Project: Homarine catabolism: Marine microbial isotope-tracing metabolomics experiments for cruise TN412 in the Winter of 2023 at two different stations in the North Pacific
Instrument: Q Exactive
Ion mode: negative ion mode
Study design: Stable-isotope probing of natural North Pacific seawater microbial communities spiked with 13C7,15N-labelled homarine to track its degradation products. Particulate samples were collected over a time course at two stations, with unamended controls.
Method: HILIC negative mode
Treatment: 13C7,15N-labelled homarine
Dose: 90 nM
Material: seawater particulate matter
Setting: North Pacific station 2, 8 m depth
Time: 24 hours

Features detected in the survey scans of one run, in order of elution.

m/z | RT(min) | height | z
114.935 | 0.54 | 5.1e4 | -
142.040 | 0.56 | 7.8e4 | -
115.029 | 0.56 | 6.4e4 | -
174.066 | 0.56 | 6.4e4 | -
140.046 | 0.56 | 6.2e4 | -
128.034 | 0.56 | 4.7e4 | -
61.004 | 0.57 | 5.5e4 | -
249.976 | 0.59 | 3.9e5 | -
61.027 | 0.62 | 9.2e4 | -
293.176 | 0.62 | 7.1e4 | -
183.067 | 0.62 | 6.7e4 | -
137.046 | 0.63 | 6.4e4 | -
471.943 | 0.63 | 5.5e4 | -
114.935 | 0.65 | 5.5e4 | -
61.037 | 0.69 | 4.8e4 | -
170.996 | 0.71 | 4.8e4 | -
176.057 | 0.72 | 5.7e4 | -
117.928 | 0.72 | 5.2e4 | -
300.979 | 0.74 | 1.4e5 | -
196.062 | 0.74 | 5.6e4 | -
94.003 | 0.74 | 5.0e4 | -
115.003 | 0.74 | 4.2e4 | -
146.024 | 0.74 | 4.0e4 | -
124.050 | 0.75 | 2.7e5 | -
166.061 | 0.75 | 5.2e4 | -
187.073 | 0.75 | 4.5e4 | -
150.030 | 0.77 | 7.1e4 | -
117.045 | 0.77 | 5.4e4 | -
125.071 | 0.77 | 4.8e4 | -
100.002 | 0.78 | 4.2e4 | -
131.043 | 0.81 | 5.3e4 | -
213.089 | 0.83 | 9.5e4 | -
89.023 | 0.83 | 6.5e4 | -
143.035 | 0.83 | 4.8e4 | -
171.138 | 0.83 | 4.3e4 | -
119.060 | 0.85 | 1.5e5 | -
146.046 | 0.85 | 5.6e4 | -
191.057 | 0.85 | 5.0e4 | -
112.039 | 0.85 | 4.9e4 | -
107.024 | 0.88 | 2.8e5 | -
61.017 | 0.88 | 2.7e5 | -
110.024 | 0.88 | 5.9e4 | -
250.036 | 0.89 | 4.9e4 | -
61.002 | 0.92 | 2.3e5 | -
108.056 | 0.92 | 2.0e5 | -
134.059 | 0.92 | 8.4e4 | -
239.140 | 0.92 | 5.5e4 | -
178.061 | 0.92 | 5.2e4 | -
112.050 | 0.92 | 4.8e4 | -
230.104 | 0.92 | 4.3e4 | -
193.073 | 0.92 | 4.1e4 | -
124.050 | 0.94 | 3.0e5 | -
134.071 | 0.94 | 1.6e5 | -
98.035 | 0.94 | 1.3e5 | -
104.024 | 0.94 | 1.1e5 | -
401.370 | 0.97 | 7.5e4 | -
211.073 | 0.97 | 6.5e4 | -
119.048 | 0.97 | 5.2e4 | -
201.089 | 0.97 | 5.1e4 | -
151.050 | 0.97 | 4.8e4 | -
61.027 | 0.98 | 7.2e4 | -
114.935 | 0.98 | 5.4e4 | -
78.918 | 1.01 | 7.2e4 | -
146.054 | 1.01 | 5.9e4 | -
196.062 | 1.01 | 4.7e4 | -
243.100 | 1.03 | 5.7e4 | -
228.089 | 1.03 | 5.2e4 | -
121.059 | 1.03 | 5.0e4 | -
149.082 | 1.03 | 4.7e4 | -
473.282 | 1.04 | 4.7e4 | -
738.757 | 1.06 | 6.1e4 | -
61.017 | 1.07 | 3.2e5 | -
211.912 | 1.07 | 6.0e4 | -
157.011 | 1.07 | 4.8e4 | -
119.035 | 1.07 | 4.7e4 | -
148.112 | 1.09 | 5.2e4 | -
125.071 | 1.09 | 4.6e4 | -
239.140 | 1.10 | 7.3e4 | -
96.969 | 1.10 | 5.4e4 | -
579.811 | 1.12 | 6.3e4 | -
61.027 | 1.13 | 8.2e4 | -
61.002 | 1.16 | 1.1e5 | -
74.993 | 1.20 | 4.4e4 | -
148.062 | 1.21 | 1.4e5 | -
137.046 | 1.21 | 1.0e5 | -
112.050 | 1.21 | 9.0e4 | -
147.030 | 1.21 | 7.6e4 | -
149.082 | 1.21 | 7.1e4 | -
166.061 | 1.21 | 7.0e4 | -
114.935 | 1.21 | 5.6e4 | -
101.034 | 1.21 | 5.4e4 | -
100.003 | 1.21 | 5.4e4 | -
176.057 | 1.21 | 4.9e4 | -
123.030 | 1.21 | 4.9e4 | -
87.019 | 1.21 | 4.4e4 | -
85.003 | 1.21 | 4.2e4 | -
71.013 | 1.24 | 4.8e4 | -
165.040 | 1.24 | 4.2e4 | -
214.082 | 1.27 | 1.5e5 | -
426.967 | 1.27 | 1.4e5 | -
377.983 | 1.27 | 6.1e4 | -
265.148 | 1.27 | 5.1e4 | -
429.073 | 1.29 | 4.4e4 | -
124.050 | 1.30 | 3.3e5 | -
213.089 | 1.30 | 8.5e4 | -
228.089 | 1.30 | 7.1e4 | -
134.059 | 1.30 | 5.8e4 | -
179.093 | 1.30 | 4.4e4 | -
351.045 | 1.33 | 1.9e5 | -
61.036 | 1.35 | 7.2e4 | -
275.202 | 1.35 | 6.6e4 | -
473.283 | 1.35 | 4.1e4 | -
61.017 | 1.36 | 1.8e5 | -
365.060 | 1.36 | 6.7e4 | -
301.048 | 1.38 | 1.5e5 | -
273.186 | 1.38 | 1.2e5 | -
287.032 | 1.38 | 1.1e5 | -
315.064 | 1.38 | 7.3e4 | -
359.223 | 1.38 | 5.6e4 | -
249.185 | 1.38 | 4.9e4 | -
317.212 | 1.38 | 4.7e4 | -
309.171 | 1.39 | 1.8e5 | -
61.002 | 1.39 | 1.4e5 | -
239.129 | 1.39 | 6.4e4 | -
61.027 | 1.39 | 5.9e4 | -
247.170 | 1.41 | 2.8e5 | 1
251.202 | 1.41 | 6.5e4 | -
187.073 | 1.41 | 5.2e4 | -
155.035 | 1.41 | 5.0e4 | -
96.969 | 1.41 | 4.0e4 | -
124.050 | 1.42 | 3.1e5 | -
227.201 | 1.42 | 1.9e5 | -
119.048 | 1.42 | 5.3e4 | -
116.034 | 1.42 | 4.1e4 | -
82.048 | 1.42 | 4.0e4 | -
225.186 | 1.44 | 1.5e5 | -
387.170 | 1.44 | 6.5e4 | -
78.918 | 1.44 | 4.6e4 | -
61.115 | 1.45 | 1.8e5 | -
237.035 | 1.45 | 1.2e5 | -
289.181 | 1.45 | 1.2e5 | -
221.154 | 1.45 | 7.8e4 | -
291.197 | 1.45 | 7.6e4 | -
109.051 | 1.45 | 7.2e4 | -
61.004 | 1.45 | 6.5e4 | -
191.057 | 1.45 | 5.5e4 | -
213.186 | 1.45 | 5.1e4 | -
241.084 | 1.45 | 4.1e4 | -
96.044 | 1.45 | 4.0e4 | -
158.046 | 1.49 | 1.3e5 | -
225.089 | 1.49 | 1.1e5 | -
213.089 | 1.49 | 9.5e4 | -
176.082 | 1.49 | 7.3e4 | -
401.088 | 1.49 | 6.8e4 | -
272.019 | 1.49 | 6.2e4 | -
119.035 | 1.49 | 6.2e4 | -
227.104 | 1.49 | 5.9e4 | -
269.212 | 1.49 | 5.8e4 | -
151.050 | 1.49 | 5.6e4 | -
132.019 | 1.49 | 4.7e4 | -
178.061 | 1.49 | 4.6e4 | -
110.071 | 1.49 | 4.3e4 | -
147.055 | 1.49 | 4.1e4 | -
212.132 | 1.50 | 4.6e4 | -
185.154 | 1.52 | 1.4e5 | -
158.071 | 1.52 | 8.2e4 | -
200.173 | 1.52 | 7.6e4 | -
117.019 | 1.52 | 7.1e4 | -
305.176 | 1.52 | 6.2e4 | -
94.003 | 1.52 | 6.1e4 | -
203.013 | 1.52 | 5.9e4 | -
139.017 | 1.52 | 5.8e4 | -
146.046 | 1.52 | 5.7e4 | -
143.035 | 1.52 | 5.2e4 | -
101.034 | 1.52 | 4.3e4 | -
115.039 | 1.52 | 4.2e4 | -
162.981 | 1.53 | 3.2e5 | -
118.991 | 1.53 | 2.1e5 | -
329.128 | 1.53 | 1.0e5 | -
187.133 | 1.53 | 4.9e4 | -
163.112 | 1.53 | 4.8e4 | -
218.104 | 1.53 | 4.2e4 | -
74.993 | 1.55 | 5.4e4 | -
125.071 | 1.55 | 5.1e4 | -
90.970 | 1.55 | 4.4e4 | -
248.080 | 1.56 | 4.8e4 | -
212.017 | 1.56 | 4.6e4 | -
272.260 | 1.56 | 4.3e4 | -
225.113 | 1.58 | 6.7e4 | -
377.233 | 1.58 | 5.0e4 | -
61.036 | 1.59 | 8.2e4 | -
237.089 | 1.59 | 4.5e4 | -
61.001 | 1.61 | 1.9e5 | -
173.118 | 1.61 | 1.3e5 | -
112.039 | 1.64 | 5.7e4 | -
165.040 | 1.64 | 5.3e4 | -
178.061 | 1.64 | 4.8e4 | -
211.073 | 1.64 | 4.4e4 | -
95.024 | 1.66 | 3.3e5 | -
115.050 | 1.66 | 6.3e4 | -
